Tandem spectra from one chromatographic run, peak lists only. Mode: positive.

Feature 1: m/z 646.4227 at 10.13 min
"MZ","I(rel)"
"113.879","21"
"115.072","49"
"157.121","39"
"177.115","19"
"206.137","60"
"271.228","21"
"293.202","21"
"299.251","22"
"430.288","22"
"450.980","20"
"507.474","26"
"523.473","23"
"604.939","20"
"646.423","100"

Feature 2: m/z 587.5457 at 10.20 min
"MZ","I(rel)"
"82.941","6"
"146.909","7"
"162.048","6"
"178.904","7"
"203.071","8"
"248.858","6"
"296.904","6"
"322.315","8"
"341.295","7"
"350.974","9"
"495.530","8"
"530.062","7"
"530.927","7"
"587.547","100"

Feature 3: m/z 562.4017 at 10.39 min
"MZ","I(rel)"
"282.277","69"
"299.305","27"
"307.111","19"
"310.309","54"
"363.170","100"
"364.175","20"
"419.234","54"
"420.238","19"
"475.291","21"
"476.298","19"
"559.515","60"
"559.579","17"
"560.381","23"
"560.520","31"

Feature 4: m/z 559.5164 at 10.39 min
"MZ","I(rel)"
"203.124","12"
"223.055","11"
"251.045","13"
"272.996","13"
"292.923","11"
"307.109","39"
"363.171","100"
"419.234","80"
"475.301","19"
"476.295","14"
"515.335","15"
"516.320","11"
"557.407","11"
"559.514","99"

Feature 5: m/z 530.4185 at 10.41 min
"MZ","I(rel)"
"110.872","3"
"143.019","4"
"144.094","4"
"169.122","8"
"176.058","5"
"215.187","4"
"218.071","4"
"237.146","45"
"238.150","19"
"248.297","4"
"280.264","7"
"281.267","4"
"294.279","100"
"295.280","39"

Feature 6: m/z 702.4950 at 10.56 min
"MZ","I(rel)"
"200.118","24"
"206.137","36"
"251.235","26"
"325.273","100"
"326.275","27"
"339.293","25"
"376.256","36"
"559.507","45"
"560.505","24"
"561.531","21"
"563.504","22"
"699.505","19"
"699.951","22"
"700.458","23"

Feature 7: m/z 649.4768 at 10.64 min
"MZ","I(rel)"
"128.031","13"
"184.883","12"
"303.081","12"
"347.278","12"
"409.157","12"
"421.259","16"
"523.470","18"
"544.438","13"
"562.385","13"
"563.444","12"
"646.420","13"
"647.427","30"
"647.558","13"
"649.475","100"

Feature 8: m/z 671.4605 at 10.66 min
"MZ","I(rel)"
"47.013","24"
"118.088","18"
"135.118","17"
"148.999","38"
"184.216","18"
"251.240","17"
"299.303","15"
"308.811","15"
"322.254","16"
"325.276","100"
"617.504","16"
"669.437","26"
"669.934","41"
"671.452","26"

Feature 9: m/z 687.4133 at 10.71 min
"MZ","I(rel)"
"149.001","4"
"157.120","4"
"176.062","6"
"257.247","4"
"260.943","5"
"521.455","5"
"537.534","4"
"549.484","8"
"549.520","4"
"550.483","4"
"617.513","4"
"685.431","20"
"685.493","4"
"687.415","100"

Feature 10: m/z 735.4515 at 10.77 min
"MZ","I(rel)"
"117.090","33"
"123.117","33"
"131.036","32"
"135.118","30"
"173.118","32"
"185.107","31"
"235.132","34"
"255.157","40"
"371.157","35"
"481.418","31"
"495.440","49"
"591.365","47"
"689.437","30"
"733.484","100"

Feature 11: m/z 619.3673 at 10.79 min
"MZ","I(rel)"
"132.101","17"
"140.073","14"
"147.902","17"
"162.047","15"
"223.106","13"
"313.261","16"
"463.414","13"
"505.417","19"
"559.514","14"
"616.587","19"
"617.414","15"
"617.459","17"
"617.574","23"
"619.373","100"

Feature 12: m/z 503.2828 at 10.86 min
"MZ","I(rel)"
"132.987","14"
"145.115","16"
"198.183","14"
"199.085","12"
"240.004","12"
"255.936","16"
"293.693","14"
"295.187","14"
"399.239","15"
"401.238","13"
"457.276","25"
"483.326","19"
"501.396","26"
"503.283","100"

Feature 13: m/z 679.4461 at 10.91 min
"MZ","I(rel)"
"493.244","26"
"494.251","21"
"536.495","24"
"549.311","69"
"550.324","46"
"551.334","30"
"605.375","88"
"606.377","37"
"607.383","41"
"661.446","100"
"662.440","40"
"663.436","28"
"677.403","66"
"679.438","34"

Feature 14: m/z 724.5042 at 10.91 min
"MZ","I(rel)"
"164.006","26"
"361.860","12"
"495.257","13"
"496.261","13"
"549.330","15"
"551.316","22"
"605.373","54"
"606.377","41"
"661.433","100"
"662.435","23"
"679.449","74"
"680.451","13"
"685.447","19"
"722.511","15"

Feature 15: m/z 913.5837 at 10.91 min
"MZ","I(rel)"
"135.115","8"
"204.154","7"
"222.133","10"
"274.170","6"
"279.223","6"
"313.264","7"
"316.205","6"
"550.493","6"
"553.505","6"
"651.326","6"
"660.379","6"
"909.618","10"
"910.564","9"
"913.585","100"

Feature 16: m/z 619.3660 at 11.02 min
"MZ","I(rel)"
"79.961","13"
"101.094","16"
"121.103","12"
"162.048","18"
"177.156","12"
"313.180","13"
"314.183","14"
"471.088","14"
"488.435","13"
"493.015","14"
"553.391","16"
"574.364","13"
"616.579","28"
"619.362","100"

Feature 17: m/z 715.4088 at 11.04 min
"MZ","I(rel)"
"104.108","9"
"120.965","10"
"138.054","12"
"260.943","9"
"339.293","9"
"450.271","10"
"497.274","13"
"647.436","17"
"648.421","13"
"669.403","100"
"670.403","54"
"671.393","9"
"672.410","9"
"711.661","9"

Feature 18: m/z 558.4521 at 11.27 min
"MZ","I(rel)"
"98.059","2"
"98.872","2"
"135.003","2"
"176.069","3"
"208.834","2"
"265.179","34"
"266.180","10"
"267.179","2"
"279.194","2"
"280.264","3"
"294.278","100"
"295.282","21"
"296.285","5"
"515.312","2"

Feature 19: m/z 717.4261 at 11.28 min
"MZ","I(rel)"
"165.918","11"
"299.187","14"
"344.988","14"
"419.235","14"
"442.211","12"
"455.191","12"
"461.306","12"
"471.952","11"
"497.280","100"
"498.281","33"
"647.583","11"
"651.165","13"
"661.356","24"
"717.429","26"

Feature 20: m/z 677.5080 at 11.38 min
"MZ","I(rel)"
"81.069","11"
"95.086","11"
"134.999","19"
"135.118","16"
"139.115","10"
"176.064","14"
"325.272","16"
"342.229","12"
"435.284","18"
"536.504","15"
"590.476","14"
"631.362","12"
"675.594","12"
"677.508","100"

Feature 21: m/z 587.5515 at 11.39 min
"MZ","I(rel)"
"132.988","5"
"135.000","5"
"148.088","5"
"158.996","6"
"190.044","7"
"199.111","5"
"200.952","6"
"226.950","5"
"285.111","5"
"292.268","7"
"506.826","5"
"569.338","5"
"581.709","5"
"587.551","100"

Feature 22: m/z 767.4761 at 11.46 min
"MZ","I(rel)"
"121.098","14"
"194.998","15"
"233.182","14"
"312.167","15"
"505.209","14"
"533.398","14"
"669.477","43"
"670.470","22"
"699.488","100"
"700.495","61"
"701.490","18"
"721.466","14"
"760.776","13"
"765.539","22"

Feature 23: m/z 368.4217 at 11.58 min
"MZ","I(rel)"
"82.943","10"
"135.004","10"
"152.103","8"
"156.976","9"
"165.086","9"
"235.225","10"
"290.972","10"
"306.275","8"
"311.288","9"
"324.324","31"
"336.258","8"
"351.765","7"
"366.141","9"
"368.418","100"

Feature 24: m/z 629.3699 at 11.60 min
"MZ","I(rel)"
"135.001","11"
"135.020","13"
"216.916","18"
"247.015","13"
"252.875","11"
"313.199","12"
"329.137","12"
"339.178","16"
"362.999","10"
"366.115","13"
"440.211","11"
"455.813","13"
"592.084","11"
"629.370","100"

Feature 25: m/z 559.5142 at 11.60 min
"MZ","I(rel)"
"91.054","10"
"98.055","9"
"115.089","9"
"176.063","10"
"183.065","11"
"183.899","9"
"187.004","10"
"226.946","9"
"294.280","20"
"359.025","9"
"363.957","8"
"385.177","9"
"515.314","15"
"559.517","100"

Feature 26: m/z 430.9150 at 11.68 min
"MZ","I(rel)"
"90.976","24"
"129.057","16"
"135.003","19"
"158.966","44"
"184.888","18"
"184.909","15"
"226.956","30"
"260.951","23"
"316.072","15"
"428.243","17"
"428.307","19"
"429.234","17"
"429.287","100"
"429.370","17"

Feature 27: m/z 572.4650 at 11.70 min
"MZ","I(rel)"
"135.008","11"
"144.079","13"
"146.062","11"
"176.061","16"
"241.913","11"
"266.177","10"
"279.194","64"
"279.245","11"
"280.254","10"
"280.281","10"
"294.277","100"
"295.277","29"
"308.971","11"
"324.890","12"

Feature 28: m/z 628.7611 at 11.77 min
"MZ","I(rel)"
"118.086","12"
"135.000","14"
"166.094","13"
"186.125","12"
"226.946","15"
"274.197","16"
"343.134","13"
"380.752","17"
"392.880","12"
"433.412","13"
"530.377","45"
"586.439","100"
"586.504","17"
"587.447","48"

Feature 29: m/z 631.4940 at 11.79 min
"MZ","I(rel)"
"257.034","9"
"417.198","9"
"418.247","35"
"474.312","57"
"475.316","22"
"476.306","10"
"476.334","9"
"530.376","100"
"530.424","13"
"530.466","11"
"531.375","22"
"550.060","9"
"586.440","69"
"587.441","22"

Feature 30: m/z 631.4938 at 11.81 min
"MZ","I(rel)"
"223.063","7"
"298.917","7"
"342.216","8"
"418.247","8"
"474.310","100"
"475.314","31"
"476.320","7"
"530.374","80"
"531.377","30"
"532.379","18"
"586.434","58"
"587.443","23"
"588.445","7"
"631.491","15"

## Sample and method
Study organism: Homo sapiens
Instrument: maXis
Preparation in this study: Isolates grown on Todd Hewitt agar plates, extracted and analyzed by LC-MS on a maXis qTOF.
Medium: Todd Hewitt agar
Material: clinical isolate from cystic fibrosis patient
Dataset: CF Strains Todd Hewitt Agar
Keywords: Cystic fibrosis, bacterial isolates
